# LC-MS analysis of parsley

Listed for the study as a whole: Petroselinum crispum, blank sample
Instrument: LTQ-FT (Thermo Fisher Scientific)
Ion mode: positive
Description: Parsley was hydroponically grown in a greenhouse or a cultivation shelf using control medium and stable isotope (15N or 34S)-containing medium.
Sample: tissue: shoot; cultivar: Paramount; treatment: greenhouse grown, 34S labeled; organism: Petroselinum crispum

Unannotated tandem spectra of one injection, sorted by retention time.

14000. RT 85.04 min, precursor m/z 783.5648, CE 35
above 30% of base peak: 651.3859 623.4609 550.4809 423.4191 | 10-30%: 738.8123 725.0870 695.7547 656.3585 653.4210 603.4132 599.2439 588.7853 555.2717 511.1584 504.7388 497.1746 375.1814 307.0063

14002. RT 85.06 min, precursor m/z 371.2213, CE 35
above 30% of base peak: 353.2704 | 10-30%: 361.9129 355.0491 310.3199 205.1276 191.1047 165.0722 133.1725 | below 10%: 339.0513 311.3860 309.2167 297.3224 294.2330 283.2159 273.2342 253.1959 231.1549 193.0030

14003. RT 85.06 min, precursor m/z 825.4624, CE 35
above 30% of base peak: 792.9868 763.8989 649.8716 637.3805 633.4220 609.4518 607.2392 533.2715 511.5149 499.7021 423.4241 373.1636 359.3342 325.3304 | 10-30%: 675.5652 541.3261 334.1871 271.3408

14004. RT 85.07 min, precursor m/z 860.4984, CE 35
above 30% of base peak: 801.5078 646.1990 502.3425 501.2746 | 10-30%: 703.6761 665.7579 664.2601 632.3655 609.3422 543.5308 448.4003 407.3640 335.2523 | below 10%: 765.6213 763.0150 554.6683 551.5856 473.2858

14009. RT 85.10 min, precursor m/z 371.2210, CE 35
above 30% of base peak: 353.2929 352.6641 | 10-30%: 354.9784 269.0685 177.1754 | below 10%: 339.3464 335.2651 330.1534 325.2722 309.3116 296.7946 271.1885 231.1776 221.1702 213.0835 191.1065 164.9092 133.0799

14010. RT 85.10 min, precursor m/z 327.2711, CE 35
above 30% of base peak: 311.2276 | 10-30%: 252.9061 250.9517 | below 10%: 312.1863 293.2653 287.9869 285.1089 269.3353 261.1032 255.1704 229.0420 215.1365 196.9914 187.0188 176.9191 133.0891 130.1467 128.9021

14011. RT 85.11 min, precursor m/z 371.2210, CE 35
above 30% of base peak: 355.2662 354.3687 | 10-30%: 356.2959 337.3369 287.1274 267.2646 192.8638 | below 10%: 357.0558 341.2440 330.3392 323.3731 313.2105 273.1062 257.2963 228.2872 207.1500 150.9846 149.0600

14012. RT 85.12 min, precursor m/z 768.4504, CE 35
above 30% of base peak: 751.1753 750.4442 715.6368 664.9459 634.4615 606.0336 539.0269 529.5925 525.4041 471.2996 347.2735 238.1340 | 10-30%: 732.3782 711.0384 618.7668 604.2885 488.1454 377.6816

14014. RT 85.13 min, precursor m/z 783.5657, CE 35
above 30% of base peak: 765.4404 709.2463 625.3411 621.9811 521.4061 503.3712 | 10-30%: 766.2966 735.5539 718.9040 635.5583 621.3277 595.5469 589.3130 577.6962 492.3135 481.0532 349.7573 321.3932

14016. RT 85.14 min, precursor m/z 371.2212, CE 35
above 30% of base peak: 353.3390 352.7116 165.0551 | 10-30%: 327.3420 269.2084 253.1816 229.2053 203.0673 133.0331 | below 10%: 355.1221 339.3447 325.2537 263.1912 223.1699 219.2407 191.1465 177.1521 173.1180

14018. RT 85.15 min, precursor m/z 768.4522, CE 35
above 30% of base peak: 722.4095 708.4500 693.1851 635.2453 633.0578 623.6984 608.8574 604.4012 600.5280 588.2483 566.3491 548.1011 532.7408 531.3532 516.2848 487.8680 403.1687 329.0278

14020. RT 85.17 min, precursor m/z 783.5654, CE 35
above 30% of base peak: 773.9324 765.3436 751.4682 723.6126 569.0398 527.4911 503.3677 440.9639 435.4217 419.3022 391.1767 327.3323 267.2255 | 10-30%: 747.1529 603.0684 594.6447 567.4796 319.3660

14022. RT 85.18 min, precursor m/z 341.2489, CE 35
above 30% of base peak: 325.3366 | 10-30%: 314.3697 245.2193 177.0680 | below 10%: 315.3919 307.2924 287.2380 261.1630 259.2272 243.1195 227.1636 221.0622 207.1697 191.1065 189.1582 150.9360 149.1478 135.0441

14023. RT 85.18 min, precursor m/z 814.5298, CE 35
above 30% of base peak: 797.0408 796.2763 787.7026 770.2473 766.6628 738.7484 729.7071 669.2549 652.3519 632.5107 620.6257 549.5156 | 10-30%: 711.5876 684.3309 634.6755 551.5629 437.0883 396.1508

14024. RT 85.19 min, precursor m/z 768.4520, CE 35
above 30% of base peak: 750.3762 733.0408 724.6123 589.7290 571.3516 540.6139 507.6702 506.3705 494.4659 446.2849 429.8692 298.3390 | 10-30%: 706.2007 602.9732 552.6754 533.5693 464.5549 216.8736

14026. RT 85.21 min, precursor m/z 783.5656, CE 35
above 30% of base peak: 651.1450 503.4246 | 10-30%: 765.2728 727.3185 725.4316 723.2337 679.5127 667.5872 581.4854 575.7036 563.6227 521.3052 457.7771 443.1994 403.3287 373.3022 353.3104 341.1641

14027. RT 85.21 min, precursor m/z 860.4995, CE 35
above 30% of base peak: 645.4842 501.4025 | below 10%: 842.3420 823.4599 807.1472 772.9417 726.2810 697.9725 663.4228 639.7620 627.8824 609.2650 600.5218 489.6607 483.3992 482.1993 427.2405 394.9102

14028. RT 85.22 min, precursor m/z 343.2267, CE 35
above 30% of base peak: 325.2589 | 10-30%: 314.3687 307.0812 245.1371 177.0829 | below 10%: 301.2928 296.9096 287.0606 282.2662 259.2331 243.1827 227.1990 221.1296 219.0408 207.1566 191.0804 163.0962 149.1465

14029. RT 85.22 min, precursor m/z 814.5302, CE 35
above 30% of base peak: 795.9886 779.0908 731.2844 724.1342 700.4297 682.3947 652.1491 629.6414 599.5604 572.3295 561.6559 537.6077 534.5079 512.2811 449.2490 433.9883 429.0258 264.0517

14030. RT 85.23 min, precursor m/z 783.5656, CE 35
above 30% of base peak: 740.3121 687.2663 623.4328 622.3906 409.4216 | 10-30%: 767.3830 738.2639 735.6878 615.6471 611.5967 593.0792 572.1752 479.2540 435.4359 429.3948 349.0492 307.0835 271.9688

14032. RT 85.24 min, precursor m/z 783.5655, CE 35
above 30% of base peak: 622.4376 | 10-30%: 767.3367 766.2830 530.3606 522.3232 503.4227 453.8251 | below 10%: 739.6206 737.8431 724.2139 696.1249 666.7902 553.3456 521.3307 504.2429 443.9437 409.3525 318.3470

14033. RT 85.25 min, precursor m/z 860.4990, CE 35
above 30% of base peak: 645.2963 501.3945 | 10-30%: 842.4838 | below 10%: 824.2534 815.8369 800.3783 663.1124 609.4186 551.0544 483.5170 431.7762 412.3891 409.2531 397.1805 391.7222 359.3044 311.3669 259.1694

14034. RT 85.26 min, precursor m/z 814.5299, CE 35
above 30% of base peak: 796.3406 795.3691 729.5836 711.2977 695.4124 652.5997 624.5577 613.2931 579.9477 550.2150 523.5546 469.9542 | 10-30%: 710.1953 693.2449 608.6114 551.4966 432.0551 314.3719

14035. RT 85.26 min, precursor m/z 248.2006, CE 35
above 30% of base peak: 121.9539 104.8976

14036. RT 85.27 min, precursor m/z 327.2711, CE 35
above 30% of base peak: 311.2512 | 10-30%: 252.9153 251.0624 | below 10%: 312.3686 297.1330 287.8397 261.1609 255.1301 249.0376 237.2553 229.1383 215.1494 208.9416 187.1126 181.1276 176.9577 174.9562 136.9956

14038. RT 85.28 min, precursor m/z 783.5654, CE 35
above 30% of base peak: 622.4023 | 10-30%: 766.9727 766.2541 748.3958 676.6791 672.3532 651.5248 625.5334 623.0140 548.3631 533.0380 519.1646 504.5531 466.2813 346.0131 | below 10%: 710.2150 604.6060 443.3565

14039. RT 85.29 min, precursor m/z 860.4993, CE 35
above 30% of base peak: 501.3683 | 10-30%: 645.2352 | below 10%: 842.5551 823.6716 800.1254 784.1331 781.8391 680.5567 663.2791 656.3535 615.0010 551.3815 550.4102 536.4154 518.3287 502.0020 483.4717 395.2125

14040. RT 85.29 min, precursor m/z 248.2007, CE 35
above 30% of base peak: 122.0027 104.9935

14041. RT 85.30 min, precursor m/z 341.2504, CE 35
above 30% of base peak: 323.1792 | 10-30%: 243.2118 231.1937 | below 10%: 305.3240 299.1718 285.0955 271.0840 259.2480 257.2097 245.2179 217.1240 203.0981 191.1491 189.1092 151.0526 149.1325 135.0589 120.9808

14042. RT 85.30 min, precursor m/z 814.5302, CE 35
above 30% of base peak: 797.6889 797.0449 743.2930 683.3145 461.3074 431.2104 299.1640 | 10-30%: 780.5898 717.7411 713.4136 707.4697 559.2875 551.6060 523.6077 495.3056 477.4919 389.1850 384.4482

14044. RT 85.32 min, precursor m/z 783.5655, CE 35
above 30% of base peak: 622.4193 504.4194 | 10-30%: 766.6114 752.9489 661.5131 604.5580 522.5529 503.3405 369.3843 | below 10%: 639.0780 621.2724 594.1086 557.1818 521.3181 497.2438 417.2947 380.0206 255.0587

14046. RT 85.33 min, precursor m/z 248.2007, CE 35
above 30% of base peak: 121.9170 104.9269

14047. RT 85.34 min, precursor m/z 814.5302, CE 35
above 30% of base peak: 797.5541 743.5860 523.1396 408.3811 | 10-30%: 798.4323 780.4349 771.6130 621.2171 593.6293 571.2206 551.0239 523.9360 505.2386 438.8879 432.3535 356.9891 351.3587 294.8019

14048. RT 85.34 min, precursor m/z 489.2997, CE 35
above 30% of base peak: 471.2011 295.2033 | 10-30%: 469.2523 443.2477 355.2012 177.0532 | below 10%: 445.3562 439.3166 432.6875 431.3980 415.2238 401.2935 369.1777 285.2972 247.0354 245.0479 225.2449 165.0748

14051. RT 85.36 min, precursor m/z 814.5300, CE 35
above 30% of base peak: 798.3421 770.5102 685.4860 683.3030 657.6652 625.3344 606.5527 595.2537 531.3557 523.1046 509.2296 497.2639 495.4647 470.8599 393.2755 | 10-30%: 781.1849 748.0203 680.2397

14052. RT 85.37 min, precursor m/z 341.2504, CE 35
above 30% of base peak: 323.2300 | 10-30%: 243.1844 | below 10%: 305.2535 299.2704 259.1373 257.0738 247.3132 245.0812 231.2011 229.1232 217.1765 203.1766 191.1003 189.1350 150.9977 149.1125 135.1404 121.0527

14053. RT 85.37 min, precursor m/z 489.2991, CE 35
above 30% of base peak: 471.2958 470.5169 401.2080 295.2561 | 10-30%: 453.4206 442.9204 428.9152 399.4114 379.1892 369.3922 359.3654 299.1793 285.0651 267.0988 254.9734 203.1556 201.0772 176.8705

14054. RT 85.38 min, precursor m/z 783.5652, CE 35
above 30% of base peak: 767.5287 723.6041 623.5046 622.4275 613.3558 591.2007 565.1134 546.4379 522.6088 504.5361 478.1489 431.1145 417.2496 403.3530 367.3389 | 10-30%: 660.2916 402.0946 343.3930

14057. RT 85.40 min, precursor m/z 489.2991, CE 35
above 30% of base peak: 471.2331 453.2911 389.3932 295.2098 | 10-30%: 459.5087 447.1836 407.3537 397.2633 301.0710 255.2804 253.1369 245.0972 207.2340 | below 10%: 403.3475 283.3420 261.2278 221.2285 172.9922

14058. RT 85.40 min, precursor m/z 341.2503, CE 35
above 30% of base peak: 323.3135 | 10-30%: 243.0532 | below 10%: 305.1757 295.2299 259.2365 257.0397 247.2038 245.2711 231.1024 217.2505 205.1918 203.1312 189.0635 173.0141 160.9594 149.1178 135.0278 121.1060

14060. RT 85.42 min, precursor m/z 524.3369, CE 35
above 30% of base peak: 507.3968 506.4427 490.4901 360.3050 354.2144 339.3325 302.8836 297.9442 | 10-30%: 496.2914 464.1714 439.4858 387.0099 364.0578 336.0801 247.1330 217.0122 187.1416 177.1848

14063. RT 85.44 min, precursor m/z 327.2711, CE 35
above 30% of base peak: 311.2157 | 10-30%: 297.3355 252.9785 250.8840 | below 10%: 310.0000 293.1086 288.0120 287.1195 283.0220 270.3278 269.1871 267.3234 265.2858 255.2483 213.1052 183.1111 174.8223 156.9987

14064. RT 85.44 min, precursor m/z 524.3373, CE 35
above 30% of base peak: 506.5339 505.8964 493.1717 465.4311 450.2300 420.3640 336.0364 | 10-30%: 507.5631 412.1796 378.4626 361.2217 352.1974 302.8232 273.0579 256.7960 218.9568 197.1180 178.1181

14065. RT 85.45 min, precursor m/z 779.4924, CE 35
above 30% of base peak: 761.4251 | 10-30%: 762.1408 691.2119 551.8637 545.5309 533.5335 511.1458 497.2418 455.4898 395.3249 389.3282 | below 10%: 632.2870 627.5040 565.0776 548.6276 523.8220 519.4092 470.4682

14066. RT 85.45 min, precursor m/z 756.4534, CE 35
above 30% of base peak: 703.1310 559.4178 541.4815 | 10-30%: 738.2396 721.3962 720.4190 666.9098 657.3643 591.2245 425.2742 411.2563 | below 10%: 739.8188 545.7626 542.3718 533.4461 516.4731 449.2108 325.0722

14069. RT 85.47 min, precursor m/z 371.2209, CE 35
above 30% of base peak: 353.2477 | 10-30%: 354.9371 352.2343 325.2387 310.3036 165.0647 | below 10%: 342.4100 335.1332 313.2882 296.9380 272.9824 271.2086 259.1198 238.9431 228.9546 221.2571 193.1524 132.9244

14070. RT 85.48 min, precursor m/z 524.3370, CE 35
above 30% of base peak: 507.3940 506.4999 | 10-30%: 514.9366 488.9482 487.9789 482.9075 479.8776 419.2167 316.0797 271.1339 261.1436 254.8890 211.2506 | below 10%: 461.2202 420.3528 303.3685 298.8289 155.0643

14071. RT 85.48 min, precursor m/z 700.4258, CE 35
above 30% of base peak: 647.1347 521.1953 503.2281 485.2426 | 10-30%: 683.1452 681.9440 665.1711 501.1550 393.2660 307.1622 | below 10%: 629.7322 575.2123 512.8432 467.5698 451.3578 445.3417 417.3229 357.3417

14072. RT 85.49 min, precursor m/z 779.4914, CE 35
above 30% of base peak: 762.4742 761.3909 747.3360 745.5054 717.2276 657.3677 617.2551 567.4495 535.4701 491.6698 485.3399 468.4850 399.2870 | 10-30%: 671.4471 661.3475 658.4963 471.3110 433.0805

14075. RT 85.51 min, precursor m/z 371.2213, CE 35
above 30% of base peak: 353.2966 | 10-30%: 354.8659 352.0330 325.3914 165.0300 | below 10%: 335.3543 330.3527 309.7198 297.3475 279.1055 275.1006 254.9761 221.2418 205.2623 203.2334 180.9629 177.0282 133.1167

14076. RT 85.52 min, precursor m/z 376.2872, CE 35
above 30% of base peak: 359.2666 341.2950 | 10-30%: 351.8476 332.6616 331.1072 330.1916 318.0435 309.9376 298.9740 287.2065 266.1979 246.2193 222.2211 189.1165 168.9232 137.9143 137.1536 | below 10%: 179.1060

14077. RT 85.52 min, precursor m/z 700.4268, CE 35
above 30% of base peak: 682.1381 665.1230 521.3725 503.3199 485.3866 | 10-30%: 668.2677 664.0800 639.4752 623.2128 563.0439 557.5844 307.2108 | below 10%: 683.0054 673.2994 543.2186 534.4547 393.1611 276.9959

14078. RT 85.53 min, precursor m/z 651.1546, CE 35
above 30% of base peak: 520.0561 272.1071 271.0841 | 10-30%: 519.0880 | below 10%: 633.8109 633.2097 616.0150 594.3668 591.2982 566.1782 565.4193 502.2277 476.1426 475.2231 434.0500 404.1364 313.1990 303.0941

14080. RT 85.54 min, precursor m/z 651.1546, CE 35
above 30% of base peak: 519.0937 271.0864 | below 10%: 633.3603 565.3412 564.6226 475.0842 432.9997

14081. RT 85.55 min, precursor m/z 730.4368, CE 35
above 30% of base peak: 694.9047 533.3242 | 10-30%: 713.4944 712.2938 702.3254 684.4617 600.4468 582.2842 573.0817 571.5589 562.6232 551.1442 517.3742 515.3641 499.4874 463.4424 319.3031 215.1396

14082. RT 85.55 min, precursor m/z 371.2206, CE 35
above 30% of base peak: 353.2508 | 10-30%: 355.0609 | below 10%: 343.2976 325.2039 312.9921 310.3521 292.9514 283.1523 269.1404 265.1522 263.2374 209.0025 205.1925 203.0914 176.9613 166.9452 165.1455 133.0217

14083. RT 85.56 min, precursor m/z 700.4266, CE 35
above 30% of base peak: 682.5649 665.0982 647.4641 521.2123 503.3204 485.5197 375.3657 324.8900 253.2523 | 10-30%: 681.9171 656.6102 649.4735 629.6310 628.5278 583.3243 331.3599 267.0172 248.9063

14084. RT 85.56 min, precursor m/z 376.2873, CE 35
above 30% of base peak: 359.0110 358.2362 | 10-30%: 344.9706 341.0342 334.3002 331.1536 327.2360 323.3665 315.8434 313.2604 305.1582 294.6813 276.1262 273.1968 255.2706 238.9095 204.9626 123.1471

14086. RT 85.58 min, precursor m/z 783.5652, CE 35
above 30% of base peak: 765.1849 521.6520 503.3230 | 10-30%: 766.2941 735.3174 724.2594 709.1125 661.3835 579.4679 563.6058 523.4996 520.5263 499.2504 491.7054 405.0516 365.2725 325.2317 311.1855

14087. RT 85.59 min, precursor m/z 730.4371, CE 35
above 30% of base peak: 712.5201 533.2646 | 10-30%: 713.3463 711.5327 695.0873 685.2953 684.1357 677.5404 659.3113 551.3869 523.0339 499.3055 395.2675 344.2869 295.1727 285.2114 233.2305 | below 10%: 517.3322
